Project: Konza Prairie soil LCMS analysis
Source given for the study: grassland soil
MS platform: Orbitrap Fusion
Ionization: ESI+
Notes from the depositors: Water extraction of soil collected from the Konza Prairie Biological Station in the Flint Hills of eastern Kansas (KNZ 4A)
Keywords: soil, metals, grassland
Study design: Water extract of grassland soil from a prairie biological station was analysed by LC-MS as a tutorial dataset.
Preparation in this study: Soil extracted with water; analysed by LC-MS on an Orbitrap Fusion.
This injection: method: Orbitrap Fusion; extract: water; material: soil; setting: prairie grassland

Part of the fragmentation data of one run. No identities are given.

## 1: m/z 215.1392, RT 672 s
69.9764 371
71.9444 812
116.0535 999
169.1338 11
198.0565 18

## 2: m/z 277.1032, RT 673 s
83.9353 999
101.9671 195
129.0181 31
129.9306 582
134.8908 11
138.8314 11
147.9542 316
149.0682 10
156.9709 10
159.0613 12
166.9097 71
176.8930 17
187.9886 13
195.0067 75
204.9534 35
213.0680 34
223.0643 29
241.0790 86
259.0491 29
277.1007 36

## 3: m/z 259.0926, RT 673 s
101.9894 430
109.1196 112
115.9484 168
129.0315 71
129.9970 999
136.1172 78
136.9314 116
145.1347 99
148.0296 262
149.0677 90
151.9261 71
160.0291 123
166.9258 117
171.0136 97
173.0393 125
181.0607 151
182.0422 117
185.0290 67
185.9459 79
195.2018 173
196.7880 70
199.0704 215
205.8104 92
212.9345 235
223.0249 72
226.9341 82
231.0540 70
241.1669 189

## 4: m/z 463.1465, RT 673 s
72.8941 114
74.0117 50
90.9375 185
149.1146 169
150.1496 54
166.8885 70
209.8281 34
222.7776 70
224.9492 80
226.0656 46
268.9033 33
324.9837 40
325.9519 84
340.9045 175
341.9834 345
343.9286 46
344.9867 44
352.8039 31
354.9750 36
356.0637 35
358.2405 51
358.8418 362
359.7732 999
360.6671 41
361.3973 60
371.0703 61
388.7832 59
429.8031 65

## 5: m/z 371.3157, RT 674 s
54.9282 85
72.9952 82
105.0208 57
110.9742 555
128.9342 999
130.0564 41
147.0750 416
153.9146 51
170.9301 46
188.9395 76
198.9927 73
200.0041 41
226.9519 70
245.9661 88
247.0725 66
249.8120 72
254.9044 67
260.1599 46
278.9860 42
281.0888 113
284.9072 435
293.0271 83
297.1296 65
298.2763 104
307.1831 99
307.9697 71
312.9659 48
325.1482 41

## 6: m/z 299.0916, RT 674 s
56.9327 127
75.0354 138
84.9432 110
99.9051 108
124.9932 116
125.9372 106
135.0214 203
145.9021 275
152.9773 186
153.8965 109
155.8369 265
158.0096 757
162.8278 233
175.9425 159
186.8611 363
190.1646 218
190.8660 381
199.0107 129
200.0808 217
204.8725 199
208.9257 351
219.2081 216
252.9458 252
271.0738 285
281.0222 197
282.9997 494
284.9322 122
289.0391 999

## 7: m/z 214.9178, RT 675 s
56.9391 15
69.9999 292
71.0589 12
71.9608 641
115.9906 999

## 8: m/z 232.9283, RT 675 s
71.9111 82
73.9938 432
80.9695 62
84.0813 181
86.0840 199
99.9466 71
112.9253 72
127.9794 999
132.1243 125
141.0090 66
142.9488 123
145.0838 151
150.9892 73
155.1006 74
156.9511 63
158.8785 636
168.9113 105
169.9217 67
172.9262 336
176.8439 311
182.9419 132
186.9474 278
189.0759 73
191.0819 108
204.8380 139
215.2125 177
215.9788 118
218.9306 114

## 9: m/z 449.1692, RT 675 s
57.0037 50
84.8880 697
85.9138 376
90.9964 139
96.8980 63
98.9127 130
107.0591 193
108.9933 69
111.8586 69
126.9880 689
127.9713 160
144.9365 999
145.9599 684
162.9278 486
163.8427 175
215.1018 81
227.9367 60
252.8719 76
263.0580 81
280.7369 54
288.9270 84
306.7953 53
325.0299 62
326.8663 76
352.9680 50
361.0113 63
372.8468 112
401.8342 51

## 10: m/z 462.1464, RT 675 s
72.9175 100
91.0253 107
148.8958 185
166.9409 99
222.9688 35
225.0362 126
226.8662 25
252.9323 14
268.7417 22
270.2339 13
285.9953 12
290.9716 10
324.9140 80
341.0393 442
341.9224 15
342.8330 46
358.8968 999
362.6831 19
364.3152 11
364.9921 12
367.8159 15
372.8790 11
428.9178 62

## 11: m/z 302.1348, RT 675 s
69.9079 999
88.0413 120
95.0393 32
117.0982 24
125.0939 130
127.0099 24
141.0776 115
141.9663 41
153.0115 28
166.8946 65
168.0569 78
169.0206 30
184.9366 392
187.0867 612
187.9685 37
195.1458 38
196.0316 54
197.0918 276
198.1064 80
199.2154 27
213.0377 65
220.9806 39
225.0622 83
231.0585 314
242.0985 36
256.0453 27
267.0359 122
270.0869 91

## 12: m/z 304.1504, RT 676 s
54.9673 58
57.0341 20
59.9075 51
68.9081 367
69.9542 999
72.0192 53
74.0229 24
110.9945 703
116.0114 39
121.0181 27
126.9627 23
129.0830 123
136.9619 21
147.0577 48
147.9989 41
153.9703 40
157.0511 611
160.9997 20
170.9528 42
182.8502 19
184.9997 150
187.2228 68
189.0091 32
197.0644 30
199.1430 114
213.0904 36
216.1652 24
216.9803 672
